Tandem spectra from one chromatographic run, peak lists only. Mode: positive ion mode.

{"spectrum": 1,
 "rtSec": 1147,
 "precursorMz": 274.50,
 "mzs": [57.0686,149.0229,150.0250,205.0881,256.3026],
 "intensities": [3.5,100.0,9.4,6.0,6.4]}

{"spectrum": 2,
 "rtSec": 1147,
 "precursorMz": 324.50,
 "mzs": [91.0521,95.0838,112.8936,147.0787,163.0743,240.2652,245.2243,261.2182,279.2298,280.2343,297.2398,301.1416,304.2969,305.2341,307.2085,313.2696,317.1172,319.2267],
 "intensities": [31.3,14.9,14.9,37.6,20.3,36.5,14.2,13.5,100.0,21.2,32.2,24.7,39.9,18.3,17.2,19.4,17.4,66.1]}

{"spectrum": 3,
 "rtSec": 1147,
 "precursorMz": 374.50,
 "mzs": [149.0227,163.0753,199.0738,221.1522,299.1593,305.2471,329.2457,331.2642,335.2719,341.2411,347.2600,349.2750,355.2850,356.3900,358.2431,359.2539,365.2900,369.2544],
 "intensities": [75.3,53.8,25.6,45.5,25.6,24.7,26.0,33.9,28.2,29.0,24.2,33.4,100.0,27.9,99.2,32.6,42.0,34.4]}

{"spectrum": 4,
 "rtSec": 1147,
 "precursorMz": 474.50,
 "mzs": [184.0713,341.0182,341.3065,429.0905,429.3342,445.1238,445.3294,451.3538,453.3079,455.2494,457.2358,458.2397,459.2953,461.3235,463.3372,464.3266,465.2714,465.3371],
 "intensities": [47.2,87.0,59.3,59.0,32.5,82.8,43.5,37.8,41.9,48.1,69.9,34.0,42.8,57.7,100.0,42.4,33.9,54.8]}

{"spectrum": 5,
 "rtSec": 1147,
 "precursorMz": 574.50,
 "mzs": [162.9569,279.2357,503.2549,504.2573,505.2617,550.6326,559.4736,560.3245,561.3164,562.3261,563.2032,563.3340,564.3303,565.3314,567.3439,571.3346],
 "intensities": [5.4,3.0,26.9,9.7,3.2,6.7,3.1,3.5,4.6,100.0,4.2,37.1,18.5,7.3,3.9,5.1]}

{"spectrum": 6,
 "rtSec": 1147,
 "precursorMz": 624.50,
 "mzs": [355.0702,356.0685,357.0751,562.3262,563.3246,603.4123,610.1873,611.1889,612.1837,613.1970,613.3889,614.1891,615.4437,616.1786,617.1874,617.4277,618.4014,619.3856],
 "intensities": [62.0,19.6,15.4,49.0,17.7,19.1,100.0,50.8,38.7,34.9,18.7,15.8,19.0,69.5,26.3,28.3,19.4,35.6]}

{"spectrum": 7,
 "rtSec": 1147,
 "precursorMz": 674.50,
 "mzs": [165.0906,184.0730,425.3424,429.0890,443.3477,461.3595,462.3586,562.3280,616.1813,654.4231,655.3207,655.4202,656.3101,656.4045,658.4681,659.4067,664.4634,665.3607],
 "intensities": [49.9,20.9,26.9,28.5,64.6,78.3,24.2,33.5,37.4,100.0,27.8,28.3,23.6,21.3,51.2,22.8,35.5,21.5]}

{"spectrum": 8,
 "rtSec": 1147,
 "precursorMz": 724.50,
 "mzs": [133.0862,184.0738,185.0785,227.2002,562.3260,666.4794,682.4548,702.5083,703.5776,704.4542,704.5754,705.5784,706.5284,708.4880,709.4335,711.2079,713.3164,720.5145],
 "intensities": [6.6,100.0,7.1,7.2,14.2,5.7,7.8,14.1,88.8,5.8,42.8,10.0,5.8,6.4,9.3,5.6,9.9,7.5]}

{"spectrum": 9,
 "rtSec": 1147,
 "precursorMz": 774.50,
 "mzs": [184.0719,562.3273,753.4716,754.4915,755.5909,756.5566,757.5529,758.2197,758.5491,759.2309,759.4509,761.2405,765.3746,765.4963,767.4753,767.5497,768.4641,768.5413],
 "intensities": [99.8,52.0,30.8,28.2,30.9,100.0,60.8,61.3,28.5,46.6,29.2,30.2,36.3,41.7,58.2,27.8,53.0,46.0]}

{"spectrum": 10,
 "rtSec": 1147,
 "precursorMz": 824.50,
 "mzs": [184.0733,503.2553,562.3239,563.3359,801.4250,804.5455,806.5628,807.5715,808.5101,808.5837,810.5535,811.4854,814.5705,817.4797,818.5140,819.6036,820.5310,822.5283],
 "intensities": [40.9,11.5,49.0,14.8,18.6,21.5,100.0,55.2,12.9,20.6,12.5,11.8,16.0,11.9,18.1,13.2,18.5,13.3]}

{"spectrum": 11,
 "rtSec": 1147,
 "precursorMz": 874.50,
 "mzs": [503.2372,546.3510,562.3235,563.3307,577.5240,627.5281,854.3129,854.5067,854.5809,855.5304,856.5006,857.5051,863.0361,863.6294,864.5357,866.6282,869.5635,870.5452],
 "intensities": [19.2,51.9,84.1,19.7,19.2,20.0,21.9,21.9,35.9,33.6,21.9,22.7,20.2,24.2,22.0,24.4,100.0,63.1]}

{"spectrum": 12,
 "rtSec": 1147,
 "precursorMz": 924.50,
 "mzs": [546.3518,562.3239,563.3289,564.3198,694.3604,752.3281,770.3114,902.5176,902.8308,906.5240,914.5526,916.1487,919.5323,919.7856,920.5587,921.6312,922.0128,922.5346],
 "intensities": [22.8,100.0,19.5,11.6,12.4,13.4,12.5,19.3,16.2,13.1,12.6,12.5,25.8,12.6,15.8,12.7,27.0,12.2]}

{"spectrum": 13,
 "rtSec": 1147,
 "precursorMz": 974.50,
 "mzs": [546.3494,547.3505,562.3220,563.3334,564.3298,954.5784,956.3628,956.5659,957.4954,958.7313,959.4536,961.5620,962.6057,963.5560,964.5840,965.5648,966.1258,966.6271],
 "intensities": [31.1,15.0,100.0,29.8,15.7,23.3,16.1,27.7,19.1,16.1,14.7,14.6,14.7,20.6,19.1,27.3,17.7,16.9]}

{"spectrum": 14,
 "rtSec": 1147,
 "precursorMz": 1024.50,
 "mzs": [534.3104,546.3536,547.3551,562.3270,563.3400,564.3230,741.5248,995.0614,1006.4894,1007.5493,1008.5679,1009.5927,1010.4089,1010.5964,1014.6432,1016.6508,1020.6247,1022.5463],
 "intensities": [6.7,12.4,11.6,100.0,11.4,14.9,8.3,7.5,7.5,8.1,16.7,7.0,8.6,11.3,9.2,6.5,9.7,7.1]}

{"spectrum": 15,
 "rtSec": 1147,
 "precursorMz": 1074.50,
 "mzs": [562.3325,563.3315,564.3278,1050.6737,1051.6267,1052.6185,1053.6666,1054.6257,1060.0005,1060.6910,1062.6392,1064.5938,1065.0503,1066.5625,1067.6068,1068.9852,1070.5800,1070.8973],
 "intensities": [100.0,24.0,11.1,12.0,52.6,28.4,16.4,14.2,13.1,13.1,16.6,14.3,19.8,17.7,23.2,17.5,17.6,23.2]}

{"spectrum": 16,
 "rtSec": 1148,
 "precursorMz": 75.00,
 "mzs": [52.0318,53.0022,53.0386,56.0460,58.0300,59.0481,60.0491,60.0794,61.0273,65.0380,67.0537,69.0436,70.0625,72.0439],
 "intensities": [5.8,24.0,10.1,4.4,3.7,100.0,10.5,6.2,12.9,3.9,3.5,19.5,7.1,6.8]}

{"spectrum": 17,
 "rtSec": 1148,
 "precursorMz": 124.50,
 "mzs": [58.0654,59.0494,59.0736,65.0397,72.0817,73.0664,77.0376,91.0546,93.0647,103.0537,106.0684,108.0828,114.0905,117.0845,118.0870,119.0867,121.0287,122.0946],
 "intensities": [48.1,44.6,28.8,22.1,12.5,26.2,10.7,15.6,9.6,8.1,9.3,12.9,17.1,8.0,100.0,14.0,26.5,17.3]}

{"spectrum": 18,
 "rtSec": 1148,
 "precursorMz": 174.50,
 "mzs": [73.0644,91.0543,93.0640,102.0916,114.8933,121.0293,130.0659,133.0664,135.0444,135.0997,149.0239,152.1432,156.0823,158.0988,158.1542,159.1573,162.1158,163.0383],
 "intensities": [13.9,16.4,12.6,16.1,13.4,12.7,15.7,19.9,36.9,14.9,42.0,18.2,13.2,25.3,100.0,20.1,13.4,18.0]}

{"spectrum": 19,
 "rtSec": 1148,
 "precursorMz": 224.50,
 "mzs": [73.0632,77.0373,93.0673,121.0276,145.0987,147.1162,149.0209,155.0717,159.0632,165.0511,177.0549,177.1263,205.1554,206.1625,207.1724,217.1069,219.1764,220.1811],
 "intensities": [12.8,14.3,14.6,14.8,18.8,12.6,72.5,13.4,19.0,15.7,18.2,14.1,100.0,14.8,19.9,15.9,24.2,23.4]}

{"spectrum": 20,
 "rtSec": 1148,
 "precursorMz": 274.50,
 "mzs": [57.0688,121.0265,149.0226,150.0258,205.0856,256.3004],
 "intensities": [3.7,3.3,100.0,14.1,6.5,7.8]}

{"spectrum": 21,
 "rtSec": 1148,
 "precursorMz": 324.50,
 "mzs": [91.0542,112.8944,133.1013,147.0814,163.0767,199.1657,240.2668,279.2314,280.2375,295.2267,297.2426,301.1419,304.3008,305.3085,317.1157,319.2225,320.2255,321.2308],
 "intensities": [19.7,17.8,15.7,32.3,14.9,13.1,33.3,100.0,25.0,12.9,27.9,19.5,41.6,14.8,22.1,68.2,14.1,19.0]}

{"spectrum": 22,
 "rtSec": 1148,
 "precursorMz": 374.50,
 "mzs": [129.0182,149.0230,161.1318,163.0750,185.0806,221.1514,259.1553,294.2244,331.2628,341.2465,349.2723,355.2839,356.3898,358.2410,359.2504,361.2249,365.2698,365.3019],
 "intensities": [52.0,93.0,44.6,58.3,64.4,55.4,47.0,39.1,52.2,51.7,39.5,93.8,61.4,100.0,47.3,44.7,36.9,36.9]}

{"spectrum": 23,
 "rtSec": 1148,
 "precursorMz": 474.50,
 "mzs": [184.0736,341.0197,341.3045,401.3006,427.3127,429.0877,437.3260,445.1175,445.3280,447.3440,451.3224,455.2141,457.2356,459.3070,461.3306,463.3388,464.3273,465.3350],
 "intensities": [36.6,50.2,46.6,38.6,36.2,33.7,28.7,59.5,47.8,39.3,48.8,33.1,100.0,39.8,29.9,88.1,41.8,60.8]}

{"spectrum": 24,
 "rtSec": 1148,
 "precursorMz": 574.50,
 "mzs": [162.9554,503.2541,504.2563,505.2618,550.6280,551.3837,551.6326,559.4711,561.3123,561.4884,562.3271,563.3318,564.3303,565.3361,566.3610,569.4351,571.3265,572.3397],
 "intensities": [6.3,31.8,9.6,3.5,7.4,3.9,3.9,5.8,4.7,3.8,100.0,40.2,19.1,10.8,3.5,3.1,6.1,3.4]}

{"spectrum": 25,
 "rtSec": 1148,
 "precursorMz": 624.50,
 "mzs": [184.0733,355.0652,357.0640,562.3239,610.1808,611.1838,612.1842,613.1938,614.1881,614.4520,615.4409,616.1718,617.1813,617.3665,617.4580,619.3806,620.3897,621.3942],
 "intensities": [22.2,60.5,20.1,63.4,100.0,58.2,40.2,41.7,18.2,24.1,38.9,68.8,21.2,22.2,28.8,48.8,34.0,29.2]}

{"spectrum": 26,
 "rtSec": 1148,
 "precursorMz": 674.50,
 "mzs": [165.0897,184.0727,227.2001,429.0887,443.3522,461.3581,562.3196,616.1745,653.4255,654.4162,655.4252,657.4272,658.4703,659.3751,659.4930,660.3972,664.4584,665.4336],
 "intensities": [74.3,25.3,20.9,25.3,65.9,85.6,30.7,26.2,26.0,100.0,36.0,26.5,52.6,48.0,26.6,40.8,23.4,23.8]}

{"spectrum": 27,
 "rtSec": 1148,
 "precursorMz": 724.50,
 "mzs": [184.0721,185.0761,227.1979,562.3200,702.4979,703.5762,704.5761,705.5796,708.1723,708.4844,709.4357,710.4959,712.4729,713.3038,715.3492,717.5650,718.5433,722.4187],
 "intensities": [67.0,6.2,5.4,13.8,10.8,100.0,46.9,8.9,5.4,7.9,8.2,5.1,5.0,6.6,5.5,9.2,5.0,5.7]}

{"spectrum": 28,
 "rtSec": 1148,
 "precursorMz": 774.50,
 "mzs": [184.0722,562.3260,752.5160,753.4952,756.5486,758.2532,758.5704,759.2274,760.2219,761.2244,761.4600,765.4742,767.4629,767.5328,768.4903,768.5733,769.4728,770.5063],
 "intensities": [66.4,65.2,33.9,27.8,100.0,21.1,21.2,45.8,21.1,20.0,19.6,28.6,53.3,21.3,23.0,21.3,21.3,24.1]}

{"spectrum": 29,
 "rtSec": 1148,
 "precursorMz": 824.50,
 "mzs": [184.0719,546.3559,551.5032,562.3284,563.3323,785.4653,804.5660,806.5690,807.5668,808.5789,811.4824,812.5264,813.5104,816.5693,818.4996,819.5003,820.5289,821.5272],
 "intensities": [42.3,12.0,12.6,32.7,13.9,12.4,17.9,100.0,69.1,21.7,16.7,14.7,11.0,13.0,14.1,20.1,21.8,18.8]}

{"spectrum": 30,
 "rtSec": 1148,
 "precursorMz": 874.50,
 "mzs": [309.2786,546.3478,562.3279,563.3438,577.5204,629.5010,851.6142,852.8067,853.4731,854.5602,860.5859,861.5164,862.6005,864.5065,867.5087,869.5688,870.5764,871.5641],
 "intensities": [20.8,39.1,100.0,22.3,24.0,21.2,24.7,23.9,21.2,32.8,21.2,22.1,24.9,21.4,23.1,93.0,38.4,33.1]}

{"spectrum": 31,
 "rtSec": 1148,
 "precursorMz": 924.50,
 "mzs": [546.3477,547.3627,557.2773,562.3232,563.3324,617.1957,692.3784,694.3503,901.5136,904.5906,904.9838,909.4592,913.4919,914.5738,919.5152,920.5225,922.0073,922.5582],
 "intensities": [32.0,12.6,13.2,100.0,48.8,13.3,14.1,13.0,25.5,25.5,18.7,18.7,14.3,23.7,15.1,18.7,26.4,18.2]}

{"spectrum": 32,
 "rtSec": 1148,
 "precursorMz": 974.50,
 "mzs": [503.2564,546.3529,547.3605,562.3281,563.3339,564.3296,900.2004,952.4723,956.8569,957.0284,962.4945,963.5999,964.6485,965.5492,966.5179,966.6057,967.5267,971.5332],
 "intensities": [15.3,42.6,14.5,100.0,24.8,12.1,14.7,11.1,13.1,13.8,24.4,18.4,13.9,11.2,15.8,19.7,26.3,19.8]}

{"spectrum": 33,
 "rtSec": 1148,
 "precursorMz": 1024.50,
 "mzs": [546.3638,562.3207,563.3271,564.3358,1001.4890,1004.0536,1004.6360,1005.6218,1006.6282,1007.5976,1008.5836,1009.5946,1010.5874,1012.5974,1014.7500,1018.5549,1019.3692,1020.0984],
 "intensities": [18.7,100.0,33.7,16.3,15.2,21.6,17.4,13.1,14.4,39.9,27.6,25.5,13.8,12.4,20.3,11.6,15.4,18.2]}

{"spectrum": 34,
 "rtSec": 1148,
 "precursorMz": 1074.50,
 "mzs": [503.2625,546.3516,547.3761,562.3234,563.3339,564.3218,565.3243,1051.4526,1051.6265,1052.6007,1055.3900,1058.6124,1060.7125,1064.5927,1065.5933,1067.6077,1069.6785,1072.5819],
 "intensities": [9.6,13.9,12.2,100.0,24.0,10.6,8.8,9.6,17.5,10.9,14.5,9.6,9.1,20.6,12.8,12.8,16.4,11.0]}

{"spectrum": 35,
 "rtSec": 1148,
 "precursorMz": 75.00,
 "mzs": [51.0217,53.0019,53.0386,54.0036,55.0542,56.0492,58.0302,59.0478,60.0473,60.0796,61.0274,69.0435,70.0630,72.0449,72.0788],
 "intensities": [6.3,14.2,8.1,6.8,6.1,3.1,3.9,100.0,8.4,6.5,9.8,20.8,4.3,5.1,9.1]}

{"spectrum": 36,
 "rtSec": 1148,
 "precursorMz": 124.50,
 "mzs": [58.0653,59.0498,59.0726,65.0386,70.0638,72.0805,73.0661,77.0396,79.0552,91.0534,93.0349,93.0579,107.0693,108.0840,114.0931,118.0865,121.0294,122.0940],
 "intensities": [74.4,39.8,21.3,40.7,17.6,12.4,24.8,15.4,11.4,27.7,14.7,13.3,17.4,15.7,16.5,100.0,27.2,13.6]}

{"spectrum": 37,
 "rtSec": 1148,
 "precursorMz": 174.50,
 "mzs": [55.0536,57.0692,59.0479,73.0644,91.0533,93.0612,102.0896,105.0698,123.0800,133.0611,135.0426,135.0988,149.0233,158.0965,158.1524,159.0791,163.0383,168.0739],
 "intensities": [18.3,12.4,14.2,16.3,14.5,13.0,22.6,12.8,12.4,17.5,35.6,28.7,64.5,13.9,100.0,15.0,16.8,12.8]}

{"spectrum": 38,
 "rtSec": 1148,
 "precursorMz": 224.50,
 "mzs": [57.0690,91.0537,135.0800,145.1028,147.0937,149.0229,150.0236,159.0616,177.0575,177.1278,179.1173,203.1480,205.1009,205.1603,213.1309,217.1092,220.1808,222.1093],
 "intensities": [13.8,15.3,13.3,25.5,15.1,100.0,14.4,29.3,17.6,21.1,15.7,15.6,15.0,73.1,15.0,27.3,24.5,13.9]}

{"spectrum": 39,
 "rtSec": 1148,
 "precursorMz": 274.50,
 "mzs": [57.0691,121.0288,149.0231,150.0265,205.0867,256.3026,261.2222,270.2825],
 "intensities": [6.0,4.6,100.0,14.6,9.8,9.5,5.4,3.9]}

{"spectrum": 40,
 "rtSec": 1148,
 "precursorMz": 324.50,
 "mzs": [81.0710,91.0545,112.8962,147.0806,169.1223,240.2673,261.2260,277.2167,279.2321,280.2380,297.2413,301.1367,302.1403,304.3033,313.2535,317.1147,319.2233,320.2234],
 "intensities": [15.7,24.4,16.5,38.3,11.2,33.8,12.9,14.8,100.0,19.0,37.1,17.6,13.8,45.5,16.8,56.3,72.6,19.0]}

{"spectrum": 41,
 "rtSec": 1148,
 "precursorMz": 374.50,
 "mzs": [129.0189,149.0235,163.0767,185.0808,221.1535,259.1540,279.2340,294.2278,305.2509,331.2634,341.2580,347.2612,349.2739,355.2838,356.3888,358.2425,359.2481,361.2281],
 "intensities": [80.8,86.0,49.8,100.0,44.7,74.0,33.0,33.9,33.2,70.5,35.6,41.7,36.9,69.2,72.6,93.4,32.4,33.3]}

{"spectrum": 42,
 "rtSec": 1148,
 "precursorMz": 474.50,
 "mzs": [147.0644,184.0730,341.0203,387.3315,429.0912,445.1215,445.3330,446.1217,447.3475,451.2878,453.3122,455.2184,457.2358,458.2495,459.3128,463.3391,464.3443,465.3359],
 "intensities": [29.0,37.5,66.2,32.9,40.1,64.6,44.7,31.5,44.8,31.2,32.4,31.4,98.2,30.6,37.9,100.0,28.1,42.9]}

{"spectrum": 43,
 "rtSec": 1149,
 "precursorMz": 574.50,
 "mzs": [162.9545,503.2533,504.2533,505.2599,550.6240,555.3362,559.4698,560.3118,561.3174,561.4905,562.3277,563.3314,564.3294,565.3409,566.3558,569.3253,571.3234,572.3439],
 "intensities": [7.4,31.1,10.0,3.2,6.5,3.8,3.9,3.2,4.8,3.1,100.0,43.7,21.5,11.6,4.1,3.5,8.3,4.0]}

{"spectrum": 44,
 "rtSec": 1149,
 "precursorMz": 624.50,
 "mzs": [355.0688,562.3229,603.4019,605.3412,607.3603,609.3777,610.1834,611.1868,612.1852,613.1919,614.1951,615.4359,616.1800,617.1795,617.4619,618.4094,619.3817,620.2949],
 "intensities": [43.3,45.9,24.8,17.2,19.3,22.7,100.0,61.0,61.1,32.6,18.3,24.5,63.8,22.6,27.9,15.1,23.2,16.6]}

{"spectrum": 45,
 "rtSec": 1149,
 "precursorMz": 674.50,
 "mzs": [165.0890,429.0907,443.3475,444.3586,461.3638,462.3651,483.3542,562.3268,616.1758,619.4031,654.4251,655.4357,658.4813,659.3911,659.4738,660.4019,661.3829,666.4350],
 "intensities": [59.1,32.6,74.0,39.6,100.0,32.6,24.4,26.9,32.1,24.2,98.1,32.1,52.6,27.6,29.1,23.6,24.6,25.7]}

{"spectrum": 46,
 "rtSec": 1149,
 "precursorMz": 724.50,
 "mzs": [184.0733,185.0764,227.2008,562.3211,563.3458,682.4573,702.5051,703.5747,704.5793,705.5792,708.4764,710.4291,713.3034,714.4716,718.4683,718.5493,720.5067,722.5108],
 "intensities": [68.8,4.0,4.1,7.5,3.6,7.0,8.3,100.0,49.1,19.8,4.6,4.4,4.7,3.6,4.1,4.1,5.0,6.6]}

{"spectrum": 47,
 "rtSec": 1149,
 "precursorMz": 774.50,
 "mzs": [184.0752,562.3283,751.6155,752.4876,754.4400,755.5117,756.4584,756.5470,757.5632,758.2269,758.5746,759.2208,760.2349,763.4131,767.5252,768.4872,769.5073,770.5018],
 "intensities": [91.2,61.6,23.3,37.1,33.3,34.3,35.8,100.0,61.4,40.9,27.8,35.8,26.2,27.1,59.6,25.7,33.1,33.0]}

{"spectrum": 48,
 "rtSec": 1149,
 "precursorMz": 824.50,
 "mzs": [184.0739,546.3456,562.3265,786.4750,803.4899,804.5211,805.5658,806.5712,807.5790,808.4456,808.5737,810.5461,814.0980,816.5070,817.4539,818.5440,819.5472,820.5370],
 "intensities": [35.8,11.3,22.7,13.9,10.6,10.3,11.7,100.0,64.5,11.4,20.3,15.9,13.5,10.7,13.8,14.9,10.8,11.8]}

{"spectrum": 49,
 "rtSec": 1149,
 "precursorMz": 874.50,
 "mzs": [546.3475,562.3218,563.3312,577.5178,584.5003,603.5341,850.6504,853.5718,854.3124,854.5916,857.5323,859.4634,864.4258,866.7247,867.4858,869.5651,870.5789,872.5519],
 "intensities": [25.8,87.2,23.0,19.9,19.4,25.8,31.3,26.6,29.8,34.6,21.1,25.8,21.0,25.1,22.8,100.0,49.8,27.7]}

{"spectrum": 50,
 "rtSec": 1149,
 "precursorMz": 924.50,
 "mzs": [503.2518,546.3533,562.3251,563.3264,901.4948,901.9986,903.4594,904.0176,904.5891,906.4919,907.2696,907.5491,908.7521,912.6163,915.5856,919.5432,920.5543,922.5675],
 "intensities": [25.5,34.9,100.0,20.4,18.5,21.3,21.3,17.1,17.0,19.9,24.2,17.8,17.0,20.1,26.4,32.3,15.7,15.1]}

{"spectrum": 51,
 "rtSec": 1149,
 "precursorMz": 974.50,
 "mzs": [546.3581,562.3329,563.3295,564.3322,616.1677,622.4656,676.4014,900.1927,951.4307,952.5763,953.1353,953.5298,954.6355,956.1255,963.5309,963.6124,964.5450,972.1509],
 "intensities": [29.5,100.0,30.5,15.0,12.9,13.5,13.0,17.6,14.6,28.0,17.4,14.1,22.9,17.4,15.5,12.8,22.9,16.9]}

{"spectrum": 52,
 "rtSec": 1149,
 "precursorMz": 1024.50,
 "mzs": [546.3561,547.3674,562.3254,563.3398,564.3315,1005.5462,1005.6820,1007.5760,1007.6584,1008.5980,1009.6241,1010.6967,1016.6677,1017.4476,1018.6006,1020.8055,1022.5488,1022.6423],
 "intensities": [25.8,11.2,100.0,42.0,10.9,15.7,12.8,24.4,11.1,26.8,19.8,13.5,14.1,12.8,20.0,12.8,11.8,14.0]}

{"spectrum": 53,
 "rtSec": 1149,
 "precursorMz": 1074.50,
 "mzs": [546.3500,562.3301,563.3193,1051.6007,1052.6250,1053.5751,1053.9634,1056.7679,1062.0847,1063.4056,1064.6406,1067.5870,1068.0347,1068.8165,1069.6226,1070.3461,1071.6299,1072.6332],
 "intensities": [26.5,100.0,20.7,36.7,40.9,28.4,25.0,25.3,25.1,22.2,27.4,25.4,29.4,24.5,18.9,19.1,25.5,19.1]}

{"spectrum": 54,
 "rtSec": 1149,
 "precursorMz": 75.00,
 "mzs": [53.0010,53.0379,55.0536,56.0570,58.0264,58.0673,59.0490,60.0800,61.0326,65.0414,69.0438,70.0657,72.0438,73.0634],
 "intensities": [9.8,3.8,4.2,4.5,3.0,4.3,100.0,8.5,11.5,6.3,12.6,14.5,3.3,5.2]}

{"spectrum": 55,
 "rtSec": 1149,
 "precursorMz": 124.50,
 "mzs": [58.0643,59.0475,59.0721,65.0376,72.0797,73.0635,77.0378,79.0534,91.0548,93.0564,105.0702,108.0819,114.0907,118.0845,119.0840,121.0275,122.0305,122.0930],
 "intensities": [63.0,37.1,13.0,37.5,9.0,30.0,12.4,8.6,13.6,11.7,11.7,8.8,9.1,100.0,12.1,24.0,7.3,15.4]}

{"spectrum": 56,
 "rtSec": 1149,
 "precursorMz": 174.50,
 "mzs": [57.0708,73.0641,89.0608,102.0915,105.0710,107.0497,131.0777,133.0686,135.0444,135.1017,143.0662,149.0240,156.0828,157.0918,158.1025,158.1530,163.0389,170.0993],
 "intensities": [10.1,13.8,10.0,10.3,12.6,9.7,13.6,12.0,22.0,20.9,11.5,67.4,10.4,9.6,13.9,100.0,15.6,13.9]}

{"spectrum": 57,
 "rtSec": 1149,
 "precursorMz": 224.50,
 "mzs": [81.0685,91.0545,129.0698,133.1023,141.0008,145.0969,149.0230,159.0654,173.0835,177.0561,177.1290,197.0837,205.1608,206.1649,207.1641,217.1096,219.1740,220.1842],
 "intensities": [10.6,13.3,14.8,12.2,11.4,12.3,100.0,20.3,13.0,12.8,14.6,10.9,73.1,15.6,14.5,14.8,18.0,22.1]}

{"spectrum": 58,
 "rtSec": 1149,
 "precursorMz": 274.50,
 "mzs": [57.0705,121.0296,149.0242,150.0274,205.0891,256.3018],
 "intensities": [4.1,3.3,100.0,13.0,6.0,5.8]}

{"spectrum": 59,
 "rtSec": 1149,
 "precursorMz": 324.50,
 "mzs": [91.0538,112.8951,133.0960,147.0799,240.2696,279.2315,280.2350,281.2524,297.2465,301.1409,304.2997,305.3023,309.2326,313.2737,317.1145,319.2264,320.2288,321.2408],
 "intensities": [13.5,17.0,13.5,30.7,21.6,100.0,22.5,16.9,25.6,36.4,50.4,14.1,15.1,18.8,60.5,50.8,14.7,21.3]}

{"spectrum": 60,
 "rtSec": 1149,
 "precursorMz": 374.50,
 "mzs": [129.0176,149.0228,163.0739,185.0813,221.1529,259.1529,294.2249,331.2582,341.2458,347.2585,349.2755,355.2807,356.3872,358.2379,359.2531,361.2230,363.3167,365.2853],
 "intensities": [63.7,41.2,35.1,100.0,22.3,52.6,22.2,40.7,19.4,18.1,25.1,44.3,56.1,58.0,19.0,39.5,17.9,26.0]}

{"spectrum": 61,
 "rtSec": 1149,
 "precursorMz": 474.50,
 "mzs": [184.0721,341.0177,341.3026,387.3277,405.3329,411.3260,429.0881,429.3319,445.1228,445.3253,447.3457,452.3229,457.2343,459.3037,461.3274,463.3381,464.3402,466.3269],
 "intensities": [32.6,47.5,42.9,52.0,38.7,26.5,33.5,34.0,58.5,41.7,36.7,27.3,73.4,50.4,36.0,100.0,40.0,28.1]}

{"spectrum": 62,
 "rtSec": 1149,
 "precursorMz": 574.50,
 "mzs": [147.0806,162.9547,403.1474,503.2523,504.2545,505.2545,550.6334,551.6313,555.3425,559.4684,561.3243,562.3268,563.2003,563.3306,564.3273,565.3328,571.3215,572.3352],
 "intensities": [3.6,6.5,3.9,29.4,8.0,4.8,8.1,3.4,3.2,4.3,3.9,100.0,6.3,36.1,19.7,10.7,5.6,3.1]}

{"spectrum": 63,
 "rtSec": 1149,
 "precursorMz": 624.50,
 "mzs": [221.0821,355.0701,356.0676,562.3251,563.3295,610.1857,611.1902,612.1782,613.1999,614.1755,614.4427,615.4382,616.1812,617.1786,617.4539,618.4356,619.3813,620.4329],
 "intensities": [20.6,47.8,21.5,53.1,18.7,100.0,59.2,35.1,44.7,24.2,32.6,39.5,73.7,24.9,22.6,23.9,34.8,22.3]}

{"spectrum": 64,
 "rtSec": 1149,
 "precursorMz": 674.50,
 "mzs": [165.0893,184.0717,429.0877,443.3498,461.3619,562.3254,616.1769,654.4163,655.3184,655.4283,657.3843,658.4764,659.3841,659.4808,660.3651,662.4238,664.4428,666.4382],
 "intensities": [75.3,23.1,23.9,70.5,83.3,38.0,43.7,100.0,24.5,59.8,21.5,43.2,32.7,35.2,22.6,31.5,22.7,60.2]}

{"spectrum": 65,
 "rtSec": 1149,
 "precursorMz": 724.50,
 "mzs": [184.0751,185.0783,562.3270,666.4835,682.4631,700.4545,701.3653,702.5081,703.5810,704.5825,705.5875,707.5219,709.4717,711.5193,715.4890,717.5657,718.5333,721.4503],
 "intensities": [84.7,6.8,9.9,5.7,8.5,5.2,7.3,10.9,100.0,55.0,11.4,6.6,5.3,7.2,6.0,7.8,11.0,5.4]}

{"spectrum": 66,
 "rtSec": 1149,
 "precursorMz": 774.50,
 "mzs": [184.0722,562.3251,753.4722,754.5038,755.4925,756.5589,757.5580,758.2202,758.5648,759.2272,760.5459,761.4120,765.4727,766.5170,767.4648,768.5531,769.4788,770.4851],
 "intensities": [78.9,39.6,42.5,28.6,42.5,100.0,35.6,30.5,40.2,33.7,27.9,24.3,39.0,37.8,52.7,25.0,26.8,21.8]}

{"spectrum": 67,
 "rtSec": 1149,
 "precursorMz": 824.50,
 "mzs": [184.0731,546.3505,562.3169,563.3364,800.5636,801.4491,804.5428,806.5668,807.5742,808.5734,809.5206,810.5443,812.5305,816.4983,818.5097,819.4677,822.4282,822.6017],
 "intensities": [28.7,10.6,24.7,13.8,10.2,11.2,12.5,100.0,60.1,31.4,23.8,17.5,13.6,15.6,12.6,12.6,9.9,11.7]}

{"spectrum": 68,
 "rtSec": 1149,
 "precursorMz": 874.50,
 "mzs": [546.3667,562.3392,578.5109,603.5404,850.6389,851.6362,854.5753,855.5419,859.5534,860.6299,861.4759,864.4861,868.5356,869.5632,870.5581,871.5109,871.5712,872.5724],
 "intensities": [30.8,51.1,19.8,14.6,21.9,16.6,24.0,25.3,15.4,16.7,17.4,14.1,14.1,100.0,33.6,17.5,16.7,26.2]}

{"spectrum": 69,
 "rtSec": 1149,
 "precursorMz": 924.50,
 "mzs": [503.2533,546.3486,562.3295,563.3303,901.6263,902.5958,903.4706,904.0144,905.4995,906.2421,909.5666,912.4767,916.5467,917.5201,918.4621,919.5308,920.0526,922.6312],
 "intensities": [20.6,30.1,100.0,37.4,22.1,18.8,24.3,17.3,25.2,17.3,37.9,20.5,17.4,18.9,17.5,32.7,19.1,18.4]}

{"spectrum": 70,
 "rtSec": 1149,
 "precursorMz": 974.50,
 "mzs": [546.3597,562.3331,563.3405,902.2003,904.2160,953.5336,954.1726,954.6054,956.1525,959.2571,959.5330,960.5911,962.1550,963.5793,964.5933,965.5782,966.0530,966.5600],
 "intensities": [39.7,100.0,27.9,20.4,22.2,22.9,24.7,47.8,38.1,33.6,28.7,36.4,19.2,49.9,47.0,21.1,19.1,45.0]}

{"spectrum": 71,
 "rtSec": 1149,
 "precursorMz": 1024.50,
 "mzs": [546.3573,562.3241,563.3287,564.3154,1001.0848,1001.6479,1002.6245,1005.0398,1006.6467,1007.6017,1008.6035,1008.8747,1009.6008,1013.4442,1013.6017,1016.5146,1020.3905,1022.6080],
 "intensities": [24.2,100.0,33.3,14.8,20.2,16.0,17.3,18.8,20.3,56.0,29.2,14.5,25.6,17.4,38.0,14.5,14.6,17.6]}

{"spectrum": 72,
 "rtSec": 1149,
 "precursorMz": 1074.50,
 "mzs": [503.2565,546.3512,562.3282,563.3264,1034.1776,1051.6219,1052.6299,1053.6200,1054.6741,1055.5518,1056.4398,1057.8456,1060.6110,1063.5676,1066.5433,1069.6580,1070.3020,1072.5670],
 "intensities": [17.1,28.1,100.0,33.1,18.2,43.1,23.6,30.8,16.3,21.5,17.5,20.4,21.6,14.5,16.4,18.5,18.5,24.7]}

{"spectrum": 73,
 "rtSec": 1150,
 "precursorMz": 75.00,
 "mzs": [53.0026,53.0384,56.0503,57.0352,58.0303,58.0674,59.0498,60.0481,60.0803,61.0276,61.0437,69.0454,70.0650,72.0448,72.0831,73.0650],
 "intensities": [10.9,8.4,5.7,3.2,7.7,5.4,100.0,12.5,3.3,5.0,3.7,28.7,6.8,4.0,4.0,9.4]}

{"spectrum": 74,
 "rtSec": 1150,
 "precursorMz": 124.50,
 "mzs": [58.0648,59.0479,59.0697,65.0370,72.0793,73.0643,77.0369,81.0683,91.0545,93.0320,108.0767,114.0895,115.0810,118.0857,119.0850,120.0841,121.0275,122.0937],
 "intensities": [62.6,55.3,15.5,54.9,16.7,20.4,13.3,9.0,14.4,13.2,11.5,9.5,17.3,100.0,11.9,11.9,53.9,15.6]}

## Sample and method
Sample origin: Homo sapiens
Mass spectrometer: TripleTOF 5600+
Sample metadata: method: SWATH positive mode; material: serum; clinical group: NASH with hepatocellular carcinoma
Study: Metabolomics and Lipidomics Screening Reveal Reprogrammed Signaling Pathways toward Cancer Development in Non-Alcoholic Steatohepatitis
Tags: NASH, HCC, Cancer, Metabolomics
MassIVE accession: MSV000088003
